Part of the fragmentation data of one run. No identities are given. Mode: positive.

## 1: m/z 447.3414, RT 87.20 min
mz:
99.1180 141.0525 148.9756 289.0630 307.2224 359.2524 387.0749 388.1420 389.1042 429.2652 430.2724
RelativeIntensity:
0.11 0.77 0.05 1.00 0.31 0.04 0.06 0.04 0.06 0.17 0.15

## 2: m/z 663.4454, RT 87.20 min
mz:
439.1966 495.2585 551.3198 607.3814
RelativeIntensity:
0.14 1.00 0.68 0.18

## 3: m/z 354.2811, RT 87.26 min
mz:
103.0469 118.1527 175.0277 267.0667 271.1735 284.1670 294.1000 295.1779 296.0929 310.9318 313.1649 318.2889 336.2617 337.2822
RelativeIntensity:
1.00 0.07 0.84 0.04 0.03 0.03 0.07 0.05 0.08 0.03 0.04 0.08 0.35 0.56

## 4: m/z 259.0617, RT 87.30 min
mz:
111.0211 117.0567 121.1484 135.1064 142.1464 149.0676 156.9745 158.1145 159.0510 170.0910 171.9467 174.9276 176.9821 186.0440 197.1381 199.1339 200.0014 201.0585 215.1321 217.0190 217.9653 219.1341 224.0336 227.1861 230.2563 231.0799 241.1566 242.1435
RelativeIntensity:
0.10 0.05 0.06 0.06 0.05 0.05 0.15 0.07 0.08 0.07 0.06 0.11 0.07 0.07 0.06 0.35 0.16 0.30 0.16 0.63 0.05 0.07 0.07 0.11 0.14 0.10 1.00 0.52

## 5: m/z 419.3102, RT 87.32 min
mz:
95.0839 97.1000 98.9818 111.0854 117.0692 123.0785 135.0783 140.0922 149.0211 176.9592 205.9686 222.9709 224.9733 275.9697 302.0392 318.9621 330.1070 360.8344 361.1658 377.2557 401.2335
RelativeIntensity:
0.06 0.05 0.06 0.04 0.08 0.05 0.26 0.04 1.00 0.05 0.06 0.06 0.07 0.14 0.04 0.16 0.05 0.48 0.08 0.05 0.06

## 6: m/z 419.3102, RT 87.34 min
mz:
85.0544 127.1009 148.9710 275.0251 293.1598 317.0830 334.1659 359.0554 361.1358 401.2586 402.2262
RelativeIntensity:
0.08 0.37 0.15 1.00 0.26 0.04 0.03 0.15 0.08 0.23 0.10

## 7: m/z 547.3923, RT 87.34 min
mz:
133.0842 193.0103 206.9637 248.2041 263.0141 292.2316 305.1339 467.2136
RelativeIntensity:
0.12 0.13 0.03 0.03 0.12 0.04 1.00 0.03

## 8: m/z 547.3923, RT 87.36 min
mz:
305.1098 323.0814 417.2115 435.2656 487.2818 489.2572 528.7443 529.4907 530.3813 538.6436 547.3878
RelativeIntensity:
1.00 0.24 0.09 0.65 0.10 0.06 0.03 0.26 0.43 0.03 0.24

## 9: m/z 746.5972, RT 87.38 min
mz:
184.0292 547.3778 605.6147 661.2327 686.4706 687.2689 688.1532 703.4287 711.0891 727.9873 728.7434 729.5634
RelativeIntensity:
1.00 0.26 0.22 0.05 0.10 0.06 0.05 0.05 0.05 0.10 0.16 0.22

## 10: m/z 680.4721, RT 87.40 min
mz:
311.2064 396.3786 415.3508 469.3594 494.1689 537.3464 547.6536 568.5092 579.7144 584.3770 595.3635 603.3024 608.4521 618.1572 619.6862 620.3910 621.7974 622.6807 624.4535 626.5699 634.1697 635.5660 637.3557 642.6476 644.4645 662.4077 663.5181 666.0853
RelativeIntensity:
0.10 0.09 0.07 0.07 0.08 0.06 0.08 0.12 0.10 0.06 0.14 0.10 0.14 0.07 0.14 0.27 0.20 0.07 0.47 0.06 0.07 0.09 0.06 0.10 0.16 1.00 0.98 0.09

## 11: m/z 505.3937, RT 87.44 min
mz:
227.0558 253.0598 275.1749 309.2108 318.9869 333.0867 347.3115 361.1434 371.0376 403.2118 405.6551 407.3267 411.3289 417.3153 420.2875 431.3211 434.3984 443.2506 445.1121 446.0729 447.1727 448.1555 460.2366 462.1954 469.2702 487.3987 488.3076 497.5734
RelativeIntensity:
0.03 0.07 0.03 0.06 0.04 0.04 0.05 0.04 0.04 0.07 0.04 0.03 0.04 0.08 0.14 0.06 0.04 0.06 0.44 0.07 0.27 0.03 0.04 0.05 0.07 1.00 0.38 0.06

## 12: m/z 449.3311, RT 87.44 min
mz:
109.0992 137.9980 179.0243 188.9341 198.1888 224.9759 264.9807 266.9846 304.9408 306.1728 388.8898 391.2280 417.2131
RelativeIntensity:
0.14 0.25 0.44 0.13 0.12 0.79 0.29 1.00 0.36 0.14 0.13 0.21 0.13

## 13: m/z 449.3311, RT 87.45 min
mz:
151.0597 179.0515 237.0928 279.1881 290.1942 291.1601 309.2309 319.1829 321.0318 344.8372 353.2179 361.4362 367.2521 369.7506 373.3294 375.4018 387.3490 389.0939 391.0428 393.1748 404.3849 405.3518 406.1393 407.2711 413.3751 431.3714 432.3766 434.4564
RelativeIntensity:
0.04 0.12 0.04 0.04 0.16 0.07 0.06 0.07 0.06 0.06 0.05 0.10 0.04 0.04 0.05 0.07 0.04 0.36 0.40 0.05 0.06 0.13 0.07 0.13 0.07 1.00 0.21 0.05

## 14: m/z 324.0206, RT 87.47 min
mz:
263.9427 264.9823 279.7694 305.2573 306.2130 307.0497
RelativeIntensity:
1.00 0.59 0.04 0.09 0.23 0.07

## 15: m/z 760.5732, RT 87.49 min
mz:
184.0250 281.0552 283.0724 429.2125 503.2385 504.1626 505.2446 547.3307 619.6774 700.1289 701.0876 702.2100 703.2111 725.4546 742.5331 743.5698
RelativeIntensity:
1.00 0.05 0.03 0.03 0.04 0.04 0.10 0.12 0.06 0.10 0.05 0.04 0.09 0.04 0.14 0.13

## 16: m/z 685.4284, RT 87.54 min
mz:
341.0721 342.0601 355.1407 356.0451 387.2517 401.4586 411.3138 429.0517 430.0871 439.2827 440.4188 446.1064 497.2821 600.2092 603.3729 625.3196 626.3223 627.3126 641.4414 649.4822 655.2396 663.2295 666.7437 667.5082 668.4693
RelativeIntensity:
0.15 0.09 0.22 0.11 0.05 0.06 0.06 0.66 1.00 0.04 0.05 0.08 0.04 0.09 0.07 0.34 0.06 0.19 0.07 0.06 0.08 0.07 0.10 0.48 0.21

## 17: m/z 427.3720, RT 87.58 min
mz:
95.0842 101.0583 109.0999 111.0425 123.1147 129.0528 147.0625 185.1149 203.1248 224.9769 234.1069 269.2060 295.1488 300.9486 308.9178 312.9178 334.0757 353.1861
RelativeIntensity:
0.05 0.54 0.04 1.00 0.03 0.55 0.07 0.06 0.05 0.03 0.04 0.04 0.06 0.08 0.03 0.06 0.04 0.03

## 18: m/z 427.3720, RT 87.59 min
mz:
110.9850 128.9775 185.1316 269.1442 287.2001 315.1535 367.1916 369.2302 409.2712 410.2544
RelativeIntensity:
0.03 0.14 0.04 1.00 0.24 0.08 0.08 0.04 0.11 0.08

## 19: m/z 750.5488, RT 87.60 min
mz:
184.0706 185.0739 186.0741 315.8961 316.8994 387.2849 398.9894 399.9907 400.9909
RelativeIntensity:
1.00 0.21 0.06 0.03 0.06 0.06 0.21 0.20 0.45

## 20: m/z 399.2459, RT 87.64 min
mz:
95.0844 98.9828 101.0584 101.0947 109.0997 111.0426 124.9982 129.0527 143.0084 147.1147 195.0969 199.0697 209.0763 213.0511 243.0944 267.1154 296.2904 298.8995 299.1572 312.8806 313.8815 314.8965 315.8977 325.1567 356.9396 381.3102
RelativeIntensity:
0.05 0.19 0.16 0.18 0.04 0.33 0.08 0.18 0.28 0.04 0.09 1.00 0.03 0.20 0.04 0.07 0.05 0.06 0.14 0.37 0.20 0.81 0.49 0.10 0.03 0.09

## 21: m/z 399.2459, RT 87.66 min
mz:
198.9861 255.1823 273.2645 299.1318 325.1074 339.0502 353.2692 381.3688
RelativeIntensity:
0.13 0.13 0.03 1.00 0.04 0.05 0.03 0.13

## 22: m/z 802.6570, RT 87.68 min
mz:
184.0338 414.1942 518.3953 525.2426 546.4731 550.5758 560.4435 576.5815 579.1443 584.5101 603.3429 619.8240 668.4667 675.5768 685.4866 712.7168 716.2056 728.5612 731.9004 742.4766 743.5164 744.7972 758.4647 759.5913 766.3358 773.8270 784.7764 785.8507
RelativeIntensity:
1.00 0.07 0.11 0.08 0.05 0.04 0.05 0.05 0.05 0.06 0.05 0.08 0.04 0.04 0.05 0.05 0.09 0.05 0.04 0.06 0.09 0.09 0.04 0.29 0.09 0.05 0.29 0.06

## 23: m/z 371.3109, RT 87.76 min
mz:
95.0848 101.0584 104.9912 106.0847 109.0992 111.0426 116.9664 129.0529 133.0841 134.9783 135.0791 147.0625 181.0818 195.0332 200.8196 207.9681 224.9750 266.9964 268.2604 268.9454 285.0061 285.9030 306.7884 328.8968 329.0021 329.0802 353.2950 355.0642
RelativeIntensity:
0.04 0.30 0.20 0.08 0.05 0.72 0.26 0.72 0.22 0.04 0.05 0.10 0.04 1.00 0.03 0.04 0.04 0.04 0.12 0.09 0.22 0.16 0.04 0.05 0.07 0.10 0.03 0.10

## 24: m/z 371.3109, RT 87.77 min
mz:
111.0386 128.9883 146.9662 241.0791 259.1349 268.1945 288.9467 310.9930 328.9910 353.2278 354.1802 355.0421
RelativeIntensity:
0.04 0.27 0.21 0.29 1.00 0.04 0.03 0.10 0.05 0.22 0.11 0.34

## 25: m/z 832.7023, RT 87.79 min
mz:
184.0690 185.0200 267.0628 355.0820 503.2366 548.1552 553.1593 577.0500 622.9463 640.4382 645.6254 706.5577 729.3606 745.5354 747.5731 760.8713 769.7013 772.6691 773.9218 775.1304 788.4579 789.6140 791.0951 796.6416 814.5011 815.8220 816.4556 823.7356
RelativeIntensity:
1.00 0.18 0.04 0.26 0.08 0.08 0.07 0.04 0.05 0.05 0.06 0.07 0.05 0.15 0.19 0.05 0.08 0.19 0.09 0.09 0.05 0.06 0.06 0.17 0.53 0.10 0.11 0.08

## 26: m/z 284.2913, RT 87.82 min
mz:
123.0275 132.9466 138.1471 158.0398 178.1770 182.0031 185.1449 197.1695 199.9823 209.1945 223.0727 224.0079 225.0059 226.1374 232.2167 238.2842 239.7635 241.0786 242.1868 243.0708 248.2202 266.1977 267.1592
RelativeIntensity:
0.09 0.06 0.05 0.04 0.03 0.05 0.05 0.05 0.05 0.06 0.04 0.23 0.03 0.29 0.08 0.05 0.11 0.06 0.46 0.10 0.20 1.00 0.72

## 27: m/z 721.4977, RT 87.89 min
mz:
184.1097 185.0397 357.2576 465.3759 477.3882 521.3192 533.5056 547.4929 548.2947 559.5688 575.6522 594.4996 595.3923 615.5553 623.1661 636.2379 637.1360 645.5375 659.6754 661.3267 662.4119 663.3231 676.8102 685.4403 691.3840 703.5367 704.5498 711.9503
RelativeIntensity:
1.00 0.15 0.05 0.07 0.10 0.07 0.10 0.07 0.05 0.07 0.05 0.11 0.14 0.06 0.05 0.05 0.09 0.09 0.09 0.36 0.09 0.22 0.07 0.10 0.05 0.71 0.14 0.09

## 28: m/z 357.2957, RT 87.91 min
mz:
107.0836 109.0997 115.0374 116.9663 123.0780 123.1157 163.9220 203.8165 205.9600 207.9725 212.0165 224.9748 256.9463 272.9124 274.9616 287.0016 293.1645 301.0872 315.0089 315.1650 339.1642 339.2190
RelativeIntensity:
0.09 0.10 1.00 0.18 0.06 0.07 0.05 0.05 0.09 0.08 0.05 0.23 0.07 0.09 0.08 0.27 0.05 0.06 0.11 0.07 0.07 0.06

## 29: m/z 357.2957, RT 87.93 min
mz:
113.0558 115.0125 133.0256 199.0385 225.1265 227.1263 245.1798 247.1940 257.0062 265.1697 280.1966 283.1924 297.0755 298.1280 299.1009 311.3299 313.2686 315.2595 321.3732 325.1217 329.1538 339.2054 340.1549 348.7593
RelativeIntensity:
0.12 0.32 0.20 0.04 0.05 0.11 1.00 0.05 0.03 0.12 0.04 0.10 0.24 0.07 0.08 0.09 0.08 0.11 0.12 0.08 0.04 0.67 0.24 0.05

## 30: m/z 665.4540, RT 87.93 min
mz:
133.0843 309.2740 311.2920 495.2591 496.2621 497.2653 548.8607 551.3193 552.3231 553.3264 566.8698 608.3849 609.3892 665.4628
RelativeIntensity:
0.06 0.08 0.06 0.06 0.46 0.66 0.12 0.05 0.44 1.00 0.07 0.12 0.54 0.15

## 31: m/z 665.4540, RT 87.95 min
mz:
552.4293 553.3851 605.2679 607.0732 608.4641 609.4602 630.5918 647.4814 648.4818 656.7844
RelativeIntensity:
0.06 0.13 0.09 0.15 0.19 1.00 0.03 0.13 0.12 0.04

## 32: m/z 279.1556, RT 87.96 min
mz:
95.0843 109.0995 119.0832 121.1003 123.0792 123.1156 135.1150 136.9666 149.0213 149.1304 167.1424 191.1041 201.0441 205.9713 206.9711 207.9723 208.9796 218.9052 219.0370 219.2091 221.0038 222.9729 236.9984 237.0468 237.1202 261.1594 261.2158 261.2563
RelativeIntensity:
0.24 0.16 0.08 0.16 0.14 0.09 0.14 0.07 1.00 0.12 0.09 0.08 0.12 0.27 0.15 0.11 0.10 0.23 0.49 0.08 0.15 0.21 0.20 0.12 0.08 0.17 0.22 0.08

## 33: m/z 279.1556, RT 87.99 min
mz:
123.1092 149.0612 151.0621 166.9482 173.1787 203.0422 205.0565 209.0256 215.2137 219.0392 220.1024 221.1676 233.1606 234.1599 236.2263 237.1101 251.1073 260.1423 261.1410 262.1144
RelativeIntensity:
0.03 0.11 0.09 0.19 0.04 0.07 0.44 0.07 0.04 0.14 0.08 0.04 0.13 0.05 0.04 0.36 0.03 0.03 1.00 0.15

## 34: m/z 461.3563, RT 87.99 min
mz:
95.0840 97.1002 105.0177 106.8832 109.1003 123.1154 131.8811 135.8873 137.9982 138.9813 149.0212 179.0237 197.0338 206.9815 207.9575 222.9731 223.9747 224.9750 246.9591 345.1449 358.3610 403.2195 459.1813
RelativeIntensity:
0.07 0.06 0.04 0.04 0.13 0.06 0.04 0.04 0.12 0.05 0.49 0.26 0.06 0.07 0.06 1.00 0.31 0.17 0.05 0.05 0.05 0.09 0.16

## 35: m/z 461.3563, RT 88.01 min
mz:
85.0409 141.1523 155.0589 209.0582 255.0497 288.2192 289.1973 297.2670 301.2446 303.2209 306.3347 307.2420 329.1192 350.7834 359.1295 360.2420 387.2760 391.3484 401.2356 402.1000 403.2671 417.3259 420.1575 431.6988 443.2785 444.2576 452.3564 459.1978
RelativeIntensity:
0.05 0.29 0.13 0.06 0.06 0.10 0.24 0.05 0.05 0.08 0.05 0.17 0.05 0.06 0.05 0.05 0.14 0.05 0.59 0.06 0.55 0.14 0.07 0.06 1.00 0.33 0.26 0.11

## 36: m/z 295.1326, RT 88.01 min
mz:
95.0842 109.0996 116.9667 123.0785 123.1152 133.1003 135.0790 137.0933 137.9985 149.1305 161.9978 178.9711 179.0241 193.0284 207.0966 208.9810 222.9728 224.9737 225.0389 235.0301 237.0183 249.1432 251.9854 253.0379 266.9969 277.1338 277.1635 277.2091
RelativeIntensity:
0.29 0.26 0.23 0.25 0.24 0.13 0.13 0.17 0.37 0.26 0.18 0.22 1.00 0.13 0.27 0.16 0.29 0.23 0.15 0.14 0.21 0.12 0.24 0.14 0.13 0.23 0.18 0.60

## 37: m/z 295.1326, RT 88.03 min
mz:
123.1455 137.0699 159.0447 177.1323 179.2090 181.1100 193.0589 207.0865 211.1802 213.0893 217.1446 233.1293 235.1031 236.0758 237.0602 238.1974 239.1920 249.1319 250.1605 252.0488 253.1433 259.1945 262.9969 267.2625 277.2022 278.0996
RelativeIntensity:
0.06 0.06 0.05 0.06 0.07 0.04 0.03 0.11 0.05 0.03 0.06 0.09 0.23 0.04 0.30 0.05 0.04 0.08 0.06 0.07 0.13 0.16 0.07 0.09 1.00 0.17

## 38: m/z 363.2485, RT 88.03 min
mz:
95.0843 109.0642 109.0998 133.0836 139.9952 149.0215 181.0226 207.9656 220.9442 222.9734 223.9809 224.9758 241.9396 242.9415 251.0431 262.9911 264.9955 265.9999 266.9731 266.9984 302.9744 305.0374 307.1053 315.8221 320.9611 345.2147 346.0410 346.1987
RelativeIntensity:
0.07 0.06 0.09 0.09 0.08 0.71 0.08 0.06 0.48 0.27 0.09 0.18 0.06 1.00 0.20 0.65 0.23 0.11 0.06 0.95 0.26 0.94 0.21 0.06 0.16 0.13 0.06 0.06

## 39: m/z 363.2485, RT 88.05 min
mz:
99.0754 149.0119 195.0835 247.0435 261.1989 265.0988 275.1709 299.1477 302.9646 303.9660 305.0055 307.1316 317.1838 319.3274 321.0974 327.1542 345.2180 346.2192
RelativeIntensity:
0.30 0.18 0.03 1.00 0.04 0.16 0.08 0.03 0.55 0.06 0.23 0.05 0.06 0.05 0.06 0.04 0.50 0.10

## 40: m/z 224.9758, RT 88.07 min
mz:
71.0806 98.0518 105.0741 136.9467 151.0473 153.1098 163.1340 164.1979 168.1927 182.2089 183.1625 183.8924 188.9597 197.0189 207.1180 208.1241
RelativeIntensity:
0.08 0.04 0.07 0.06 0.12 0.09 0.20 0.12 0.05 0.13 0.32 0.08 0.05 0.14 1.00 0.34

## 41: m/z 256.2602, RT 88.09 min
mz:
129.0822 143.0246 149.9776 158.0445 169.0857 184.0584 192.1136 195.0504 196.1176 197.0998 198.2029 199.1042 200.2239 210.1218 212.1953 213.0445 214.1381 219.1475 220.1911 238.1355 239.1888 240.0152
RelativeIntensity:
0.03 0.06 0.03 0.04 0.04 0.04 0.04 0.06 0.51 0.07 0.24 0.09 0.11 0.10 0.18 0.06 0.19 0.05 0.17 1.00 0.67 0.04

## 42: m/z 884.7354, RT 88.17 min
mz:
184.0400 453.5222 478.2847 517.4496 565.5886 628.5585 666.6971 698.4680 746.5526 750.9987 772.4735 799.4004 813.4574 821.4430 823.8710 824.7374 825.6508 826.3444 826.9612 840.4899 841.5785 849.8750 854.6012 855.2039 862.4674 866.6173 867.6199 868.8253
RelativeIntensity:
1.00 0.04 0.05 0.04 0.04 0.06 0.05 0.07 0.05 0.04 0.06 0.14 0.04 0.04 0.06 0.21 0.11 0.08 0.04 0.09 0.08 0.05 0.04 0.08 0.04 0.25 0.45 0.04

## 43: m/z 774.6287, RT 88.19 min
mz:
184.0782 185.0926 450.4599 491.7896 495.4919 510.3485 517.6982 531.4584 532.6865 552.3651 556.3342 561.5306 711.6196 714.4097 715.3065 716.2976 717.6150 728.6127 731.5345 746.8550 747.5281 756.6235 757.4410
RelativeIntensity:
1.00 0.03 0.03 0.03 0.05 0.05 0.03 0.04 0.04 0.03 0.03 0.05 0.03 0.07 0.06 0.05 0.03 0.05 0.08 0.04 0.03 0.43 0.07

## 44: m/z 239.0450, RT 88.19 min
mz:
116.9666 117.9699 133.0840 137.9986 138.9827 156.0090 161.9982 179.0244 180.0086 180.9925 182.1516 195.0333 196.0367 197.0376
RelativeIntensity:
0.25 0.10 0.05 0.65 0.06 0.07 0.31 1.00 0.08 0.47 0.04 0.05 0.29 0.64

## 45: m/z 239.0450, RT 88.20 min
mz:
133.0205 177.0121 179.0115 181.0652 182.2059 193.1582 195.0282 195.9896 197.0185 221.1788 222.2749
RelativeIntensity:
0.12 0.06 1.00 0.04 0.04 0.04 0.06 0.13 0.28 0.25 0.04

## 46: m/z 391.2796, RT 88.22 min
mz:
113.0633 148.9918 166.9987 261.1075 279.0983 373.1693
RelativeIntensity:
0.28 0.83 0.19 0.22 1.00 0.06

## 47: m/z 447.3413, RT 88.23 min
mz:
140.0200 149.0213 167.0339 196.2297 207.9630 212.1148 222.9711 224.9741 266.0028 266.9775
RelativeIntensity:
0.03 1.00 0.05 0.03 0.04 0.03 0.05 0.05 0.05 0.04

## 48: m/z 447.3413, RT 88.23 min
mz:
99.0789 149.0956 196.1672 289.1041 307.0761 387.2119 388.3629 389.2944 404.2639 405.2672 429.3007 430.2978
RelativeIntensity:
0.14 0.08 0.03 1.00 0.32 0.16 0.09 0.07 0.06 0.03 0.21 0.10

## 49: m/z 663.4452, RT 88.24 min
mz:
439.1971 495.2592 551.3204 607.3821
RelativeIntensity:
0.14 1.00 0.68 0.18

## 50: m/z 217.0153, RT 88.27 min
mz:
101.0584 111.0425 114.0900 115.0487 115.9223 138.9905 155.0680 156.9485 157.0946 157.9326 158.0102 158.1154 158.9452 161.1300 173.0783 174.9674 175.9429 175.9826 176.0133 177.0065 181.9963 199.0953 207.9620 217.0149
RelativeIntensity:
0.01 0.03 0.03 0.02 0.02 0.01 0.10 0.01 0.03 0.10 0.02 0.01 0.10 0.01 0.08 0.01 0.01 0.02 0.01 0.01 0.01 0.01 0.01 1.00

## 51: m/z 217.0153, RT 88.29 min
mz:
98.0997 111.0581 115.0582 130.0241 149.0703 155.0405 157.0465 158.0427 159.1178 161.1117 173.1313 174.0366 175.0286 176.0410 185.1486 200.1303
RelativeIntensity:
0.04 0.05 0.04 0.09 0.07 0.40 1.00 0.44 0.11 0.04 0.45 0.18 0.19 0.27 0.09 0.14

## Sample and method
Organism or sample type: Homo sapiens
Mass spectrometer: LTQ Orbitrap Velos
Treatment: pandemic H1N1 influenza virus (Cal04)
Extract: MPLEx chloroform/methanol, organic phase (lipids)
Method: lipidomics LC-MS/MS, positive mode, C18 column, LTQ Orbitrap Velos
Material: cultured lung cells, lipid extract
Strain: Calu-3
Time: 48 h
Dataset: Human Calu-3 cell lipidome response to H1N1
